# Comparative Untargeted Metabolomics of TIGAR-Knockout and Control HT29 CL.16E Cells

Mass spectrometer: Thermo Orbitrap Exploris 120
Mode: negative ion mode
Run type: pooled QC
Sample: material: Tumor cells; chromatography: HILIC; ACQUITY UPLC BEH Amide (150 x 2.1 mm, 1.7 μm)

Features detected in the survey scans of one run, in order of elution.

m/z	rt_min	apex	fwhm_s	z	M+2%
116.9286	0.02	2.6e6	10	-	-
112.9611	0.04	1.3e6	9	-	-
183.9675	0.05	9.8e5	4	-	-
119.0170	0.06	2.7e6	2	-	-
158.9118	0.08	1.5e6	3	-	-
109.9420	0.08	1.2e6	1	-	-
183.9675	0.09	9.9e5	2	-	-
184.9379	0.11	1.1e6	7	-	-
183.9675	0.13	8.5e5	2	1	-
139.9381	0.15	1.2e6	1	-	-
158.9118	0.15	1.5e6	6	-	-
139.9381	0.16	1.2e6	4	-	-
76.9700	0.17	4.5e6	11	-	-
119.0170	0.17	2.9e6	17	-	-
183.9675	0.17	9.8e5	4	-	-
85.9996	0.19	8.7e5	7	-	-
109.9420	0.20	1.3e6	9	-	-
184.9379	0.20	1.1e6	7	-	-
139.9381	0.24	1.3e6	6	-	-
85.9996	0.24	8.3e5	2	-	-
183.9675	0.25	9.7e5	5	-	-
158.9118	0.27	1.6e6	12	-	-
85.9996	0.28	8.2e5	3	-	-
154.9474	0.29	8.3e5	22	-	-
116.9286	0.29	2.5e6	24	-	-
76.9700	0.30	4.9e6	2	-	-
109.9421	0.30	1.3e6	13	-	-
112.9611	0.30	1.2e6	12	-	-
85.9996	0.31	1.1e6	10	-	-
172.9579	0.33	6.6e5	16	-	-
76.9700	0.34	4.6e6	3	-	-
184.9379	0.37	1.1e6	2	-	-
76.9700	0.38	4.5e6	2	-	-
183.9675	0.38	1.1e6	6	-	-
139.9381	0.38	1.2e6	1	-	-
119.0170	0.39	2.8e6	2	-	-
184.9379	0.40	1.1e6	2	-	-
139.9381	0.40	1.2e6	1	-	-
184.9379	0.43	1.1e6	5	-	-
139.9381	0.43	1.3e6	5	-	-
112.9611	0.43	1.3e6	4	-	-
183.9675	0.43	9.2e5	4	-	-
95.9802	0.43	6.2e5	3	-	-
76.9700	0.47	4.6e6	7	-	-
112.9611	0.47	1.3e6	3	-	-
146.9660	0.47	5.4e5	6	-	-
85.9996	0.51	9.1e5	5	-	-
158.9118	0.52	1.6e6	6	-	-
95.9802	0.52	6.5e5	10	-	-
287.1429	0.53	5.8e5	2	2	-
273.1272	0.53	6.7e6	2	2	-
547.2617	0.53	1.2e6	2	1	12
274.1251	0.53	6.3e5	2	2	-
76.9700	0.54	4.5e6	3	-	-
121.0295	0.54	1.0e6	12	-	-
281.0595	0.54	6.1e5	2	2	-
259.1116	0.54	5.4e5	2	2	-
119.0170	0.54	2.9e6	4	-	-
325.1665	0.54	5.0e5	2	-	-
488.0040	0.55	6.5e6	1	1	4
243.4984	0.55	3.7e6	2	2	-
475.0451	0.55	1.1e6	2	1	-
76.9700	0.56	4.5e6	4	-	-
98.9490	0.56	1.3e6	1	-	-
523.1851	0.56	1.0e6	3	-	-
433.1402	0.57	4.2e6	2	1	-
666.0597	0.57	4.1e6	2	1	12
190.8842	0.57	1.3e6	1	-	-
534.2627	0.57	1.7e6	2	-	-
317.1395	0.57	1.6e6	3	-	-
692.1229	0.57	7.1e5	2	-	-
333.1717	0.57	6.8e5	2	-	-
217.9765	0.57	5.8e5	3	-	-
573.2080	0.57	5.4e5	2	-	-
350.1249	0.57	5.2e5	2	-	-
98.9491	0.57	5.1e6	2	-	-
421.2262	0.57	4.8e6	2	1	-
661.4392	0.57	3.3e6	2	1	14
87.0034	0.57	1.9e6	2	-	-
535.2828	0.57	1.6e6	2	-	-
557.2652	0.57	1.4e6	2	-	-
349.2412	0.57	1.2e6	2	-	-
462.2050	0.57	1.1e6	2	-	-
478.1997	0.57	1.0e6	3	1	-
347.2255	0.57	1.0e6	2	-	-
305.1406	0.57	9.6e5	3	-	-
939.5942	0.57	7.6e5	1	-	-
395.2621	0.57	5.7e5	1	-	-
433.2145	0.57	5.5e5	3	-	-
190.8847	0.58	5.8e6	1	-	-
105.9894	0.58	4.1e6	2	-	-
425.2574	0.58	2.0e6	3	-	-
731.4598	0.58	1.8e6	2	1	-
100.9461	0.58	1.8e6	2	-	-
395.2468	0.58	1.6e6	2	-	-
109.9421	0.58	1.4e6	11	-	-
430.0596	0.58	1.4e6	2	-	-
351.2206	0.58	1.2e6	2	-	-
463.2883	0.58	1.2e6	2	-	-
381.2464	0.58	1.1e6	2	-	-
184.9843	0.58	1.1e6	2	-	-
559.3342	0.58	1.0e6	1	-	-
96.9590	0.58	9.1e5	3	-	-
234.9837	0.58	7.7e5	2	-	-
767.4690	0.58	7.1e5	2	-	-
230.9969	0.58	6.9e5	1	-	-
518.2674	0.58	6.2e5	2	-	-
409.2262	0.58	5.8e5	1	-	-
506.0145	0.58	5.8e5	3	-	-
335.2263	0.58	5.7e5	1	-	-
352.2239	0.58	5.7e5	1	-	-
947.5722	0.58	4.9e6	2	1	20
397.2261	0.58	4.6e6	2	1	-
187.0070	0.58	4.5e6	2	-	-
381.2311	0.58	4.2e6	2	1	-
172.9914	0.58	3.5e6	2	-	-
307.1950	0.58	3.3e6	2	1	-
353.2149	0.58	3.2e6	2	1	-
739.4379	0.58	3.1e6	2	1	-
266.1475	0.58	2.8e6	2	-	-
481.2992	0.58	2.6e6	3	1	-
785.4587	0.58	2.4e6	2	1	-
531.3031	0.58	2.4e6	2	1	-
279.1637	0.58	1.8e6	2	-	-
112.9611	0.58	1.8e6	8	-	-
367.2307	0.58	1.4e6	2	-	-
430.0235	0.58	1.3e6	2	-	-
294.0654	0.58	1.2e6	2	-	-
96.9601	0.58	1.2e6	3	-	-
244.9971	0.58	1.2e6	1	-	-
332.1740	0.58	1.2e6	5	-	-
605.3550	0.58	1.2e6	2	-	-
439.2730	0.58	9.5e5	2	-	-
606.3585	0.58	9.4e5	2	-	-
485.2803	0.58	9.1e5	3	-	-
237.1167	0.58	8.5e5	3	-	-
613.3213	0.58	8.5e5	2	-	-
332.6757	0.58	8.3e5	5	-	-
79.9565	0.58	7.6e5	3	-	-
457.2502	0.58	7.5e5	2	-	-
365.2362	0.58	7.2e5	2	-	-
535.2661	0.58	6.3e5	2	-	-
231.9921	0.58	5.8e5	2	-	-
245.0126	0.58	5.6e5	1	-	-
118.3214	0.58	5.6e5	2	-	-
188.9864	0.58	5.3e5	1	-	-
471.2670	0.58	5.0e5	2	-	-
183.0047	0.59	4.6e6	2	-	-
665.3551	0.59	2.3e6	3	1	-
799.4745	0.59	2.2e6	2	1	-
591.3395	0.59	1.8e6	2	-	-
475.2615	0.59	1.8e6	3	1	19
441.2523	0.59	1.7e6	2	1	-
403.1945	0.59	1.6e6	2	-	-
162.9824	0.59	1.5e6	2	-	-
813.4898	0.59	1.5e6	1	1	-
459.2303	0.59	1.4e6	2	-	-
577.3238	0.59	1.2e6	2	-	-
367.2155	0.59	1.0e6	2	-	-
439.1888	0.59	9.8e5	2	-	-
209.0853	0.59	9.0e5	2	-	-
211.0360	0.59	8.5e5	2	-	-
349.2048	0.59	7.9e5	2	-	-
423.2783	0.59	7.6e5	2	-	-
679.4074	0.59	7.0e5	1	-	-
771.4422	0.59	7.0e5	2	-	-
652.3425	0.59	6.6e5	1	-	-
323.1900	0.59	6.4e5	2	-	-
777.4798	0.59	6.2e5	1	-	-
599.3060	0.59	6.2e5	1	-	-
431.2258	0.59	5.4e5	2	-	-
365.1389	0.59	5.2e5	4	-	-
417.2101	0.59	6.9e6	2	1	-
203.0866	0.59	3.4e6	3	-	-
651.3758	0.59	2.5e6	2	1	-
665.3915	0.59	2.2e6	2	1	-
249.1496	0.59	2.2e6	2	-	-
118.9926	0.59	1.9e6	2	-	-
197.0204	0.59	1.1e6	2	-	-
222.0038	0.59	9.4e5	3	-	-
536.2867	0.59	7.1e5	2	-	-
673.3579	0.59	7.1e5	2	-	-
279.1271	0.59	6.8e5	2	-	-
342.0494	0.59	6.3e5	2	-	-
226.0179	0.59	6.2e5	3	-	-
409.1660	0.59	5.8e5	2	-	-
77.7924	0.59	5.1e5	1	-	-
637.3601	0.60	3.1e6	2	1	-
183.0121	0.60	2.2e6	2	-	-
337.1844	0.60	2.1e6	2	1	39
385.0382	0.60	1.7e6	2	-	-
269.1216	0.60	1.7e6	2	-	-
497.2939	0.60	1.2e6	3	-	-
651.3393	0.60	9.2e5	3	-	-
469.2839	0.60	9.1e5	2	-	-
79.9573	0.60	8.5e5	3	-	-
197.0276	0.60	8.1e5	2	-	-
659.3422	0.60	7.3e5	2	-	-
84.9906	0.60	6.9e5	2	-	-
416.0441	0.60	6.8e6	3	1	5
323.1687	0.60	4.2e6	2	1	-
283.1105	0.60	2.8e6	2	-	-
283.1374	0.60	2.5e6	2	-	-
623.3444	0.60	1.6e6	2	1	-
277.1446	0.60	1.4e6	3	-	-
213.9638	0.60	1.3e6	2	-	-
609.3285	0.60	1.1e6	1	-	-
365.1763	0.60	1.1e6	3	-	-
236.0962	0.60	9.9e5	2	-	-
215.8377	0.60	8.6e5	4	-	-
162.9560	0.60	7.0e5	4	-	-
112.9856	0.61	6.7e6	2	-	-
309.1530	0.61	2.9e6	3	1	15
380.7134	0.61	2.9e6	3	-	-
461.0293	0.61	1.9e6	4	1	-
188.9054	0.61	1.6e6	2	-	-
182.0095	0.61	1.5e6	2	-	-
139.9381	0.61	1.5e6	9	-	-
295.1374	0.61	1.5e6	2	-	-
183.9675	0.61	1.3e6	11	-	-
303.2000	0.61	1.1e6	2	-	-
251.0960	0.61	9.9e5	2	-	-
262.0957	0.61	8.5e5	3	-	-
213.0153	0.61	7.9e5	2	-	-
281.1429	0.61	6.5e5	2	-	-
645.3272	0.61	5.5e5	2	-	-
275.1687	0.61	2.4e6	2	-	-
369.0432	0.61	7.1e5	3	-	-
255.0878	0.61	4.0e6	2	2	-
249.0779	0.61	3.1e6	2	2	-
341.1787	0.61	8.7e5	3	-	-
355.1947	0.61	6.8e5	4	-	-
255.1061	0.61	6.4e5	2	-	-
809.3434	0.61	6.0e5	1	-	-
242.0129	0.62	3.0e6	2	1	-
226.8303	0.62	2.9e6	4	-	-
181.0506	0.62	2.6e6	2	-	-
653.3013	0.62	1.7e6	3	1	-
511.1828	0.62	1.1e6	2	-	-
351.1605	0.62	8.7e5	3	-	-
114.9362	0.62	7.3e5	2	-	-
327.1637	0.62	7.1e5	2	-	-
385.0747	0.62	6.2e5	2	-	-
242.0701	0.62	6.0e5	1	-	-
277.1843	0.62	5.5e5	2	-	-
213.0122	0.62	5.4e5	3	-	-
276.0296	0.62	5.1e5	2	-	-
241.0722	0.62	4.9e6	3	2	-
483.1515	0.62	1.4e6	3	1	-
234.0644	0.62	1.1e6	2	-	-
519.1492	0.62	1.1e6	2	1	-
524.2418	0.62	6.9e5	1	-	-
268.1303	0.62	5.1e5	2	-	-
243.4984	0.63	6.6e6	4	2	-
84.9512	0.63	3.4e6	3	-	-
388.2521	0.63	9.5e5	2	-	-
390.2678	0.63	8.9e5	3	-	-
273.1344	0.63	8.2e5	4	-	-
207.0121	0.63	4.9e6	3	1	6
865.5022	0.63	4.8e6	2	1	27
225.0452	0.63	1.1e6	2	-	-
240.0561	0.63	6.8e5	2	-	-
80.9652	0.64	2.6e6	2	-	-
367.0640	0.64	7.2e5	3	1	-
817.5026	0.64	5.4e5	3	1	-
791.4868	0.65	2.4e6	3	1	-
227.9972	0.65	2.2e6	4	1	7
793.5033	0.65	1.2e6	3	1	19
316.7392	0.65	8.1e5	6	-	-
137.0244	0.65	8.1e5	1	-	-
110.9758	0.65	5.1e5	3	-	-
240.0263	0.65	5.0e5	2	-	-
188.0387	0.66	3.5e6	4	1	6
745.5026	0.66	2.4e6	3	1	13
773.5339	0.66	1.7e6	3	1	-
474.2625	0.67	8.2e5	3	-	-
171.0121	0.67	5.5e5	3	-	-
371.0590	0.67	4.2e6	2	1	5
80.9652	0.67	2.8e6	2	-	-
161.9136	0.67	1.1e6	2	-	-
137.0244	0.67	1.0e6	2	1	-
717.4712	0.67	7.4e5	3	1	-
110.9758	0.67	5.4e5	2	-	-
204.9812	0.68	5.4e6	4	1	4
339.0650	0.68	5.3e6	3	1	4
182.0459	0.68	4.0e6	2	1	-
146.9660	0.68	2.6e6	3	-	-
228.0262	0.68	2.0e6	4	1	-
476.2781	0.68	9.0e5	2	1	-
174.0230	0.68	7.5e5	3	-	-
373.1360	0.68	7.2e5	6	-	-
138.0561	0.68	5.6e5	2	-	-
122.9757	0.68	5.3e5	1	-	-
425.1230	0.68	5.2e5	6	-	-
182.0207	0.68	8.8e5	2	1	-
264.1089	0.68	6.7e5	2	1	-
369.0559	0.69	8.7e5	2	-	-
325.1575	0.69	7.9e5	2	1	-
354.1082	0.69	6.9e5	2	1	-
193.0904	0.69	5.3e5	2	-	-
133.9918	0.70	1.8e6	2	-	-
351.0326	0.70	7.0e5	2	1	-
269.1391	0.70	3.5e6	2	1	-
125.0164	0.70	1.9e6	1	1	36
197.0011	0.71	1.2e6	2	1	33
136.9914	0.71	5.1e5	4	-	-
557.3003	0.71	8.8e5	2	1	-
76.9700	0.72	2.9e6	2	-	-
313.2386	0.72	6.1e5	2	-	-
271.2279	0.73	1.1e6	2	1	-
135.0122	0.73	3.8e6	2	1	4
119.9761	0.73	2.4e6	4	-	-
119.0170	0.73	1.7e6	2	-	-
277.1446	0.73	1.1e6	2	1	-
79.9573	0.73	9.9e5	2	-	-
349.0784	0.74	1.5e6	2	1	-
122.9758	0.74	5.7e6	5	-	-
76.9700	0.74	3.9e6	1	-	-
199.0612	0.74	2.9e6	2	1	-
745.5027	0.74	1.1e6	2	1	-
140.9863	0.74	9.1e5	4	-	-
276.0296	0.74	7.5e5	2	-	-
747.5184	0.75	3.8e6	2	1	12
139.0764	0.75	2.5e6	1	-	-
116.9286	0.75	1.9e6	3	-	-
719.4869	0.75	1.1e6	2	1	-
78.9188	0.75	5.6e6	1	-	-
181.0507	0.75	2.7e6	5	1	-
482.2943	0.75	8.4e5	2	-	-
406.0575	0.76	5.5e5	2	-	-
142.9173	0.77	2.2e6	4	-	-
178.8441	0.77	1.5e6	3	-	-
79.9573	0.77	5.7e5	1	-	-
114.9582	0.77	5.5e5	30	-	-
286.9724	0.77	2.0e6	3	1	-
268.0439	0.77	2.0e6	4	-	-
180.8270	0.77	6.5e5	3	-	-
140.9193	0.78	1.9e6	4	-	-
284.9745	0.78	1.7e6	4	1	-
184.8228	0.78	7.8e5	3	-	-
595.1772	0.78	6.5e5	2	1	-
302.9463	0.78	5.7e5	3	-	-
258.0229	0.78	5.3e5	3	-	-
202.0788	0.78	4.9e6	4	1	-
405.0953	0.78	3.5e6	3	1	8
180.8421	0.78	1.5e6	5	-	-
611.1510	0.78	5.3e5	2	-	-
203.0866	0.79	1.5e6	4	-	-
311.1500	0.79	5.2e5	3	-	-
115.0401	0.79	2.9e6	1	-	-
155.0714	0.79	5.9e5	10	-	-
411.1033	0.79	5.7e5	4	-	-
205.0482	0.79	5.9e6	6	1	-
71.0138	0.79	2.7e6	6	-	-
353.0483	0.79	2.1e6	3	1	-
99.0088	0.79	1.0e6	3	-	-
356.2622	0.80	4.2e6	3	1	6
115.0037	0.80	2.8e6	5	-	-
116.9286	0.80	1.8e6	3	-	-
221.0222	0.80	1.8e6	5	1	-
151.0071	0.80	9.0e5	3	-	-
79.9573	0.80	7.1e5	1	-	-
354.2466	0.80	3.8e6	3	1	6
178.8441	0.80	1.2e6	3	-	-
183.9675	0.80	1.1e6	27	-	-
580.2681	0.80	7.9e5	2	1	-
126.9051	0.81	4.5e6	6	-	-
556.2683	0.81	1.1e6	2	1	-
136.9430	0.81	7.3e5	2	-	-
665.4038	0.81	5.3e5	1	1	-
534.2842	0.81	1.5e6	2	1	-
570.2841	0.81	6.1e5	1	-	-
548.2995	0.81	5.5e5	2	-	-
389.1582	0.81	5.1e5	2	-	-
403.0489	0.81	5.1e5	6	-	-
119.9761	0.82	2.1e6	2	-	-
342.2466	0.82	1.8e6	3	1	-
554.2525	0.82	1.1e6	2	1	-
79.9573	0.82	7.4e5	8	-	-
241.0250	0.82	5.7e5	8	-	-
568.2681	0.82	5.6e5	2	-	-
211.0360	0.82	3.7e6	5	1	-
221.0819	0.82	6.0e5	2	-	-
122.9758	0.83	5.4e6	8	-	-
181.0507	0.83	3.2e6	6	1	-
447.1340	0.83	2.2e6	2	1	-
119.0170	0.83	2.1e6	6	-	-
251.1418	0.83	1.9e6	2	1	-
162.9579	0.83	1.7e6	32	-	-
121.0295	0.83	8.8e5	4	-	-
314.2161	0.83	8.2e5	2	1	-
506.2523	0.83	7.6e5	2	1	-
336.0201	0.83	5.6e5	1	-	-
472.2186	0.83	3.9e6	2	1	12
206.0207	0.83	9.3e5	9	-	-
198.5133	0.83	8.4e5	2	2	-
299.1418	0.84	2.2e6	2	1	-
116.9285	0.84	1.9e6	2	-	-
196.0171	0.84	7.4e5	3	1	36
271.2279	0.84	6.2e5	2	-	-
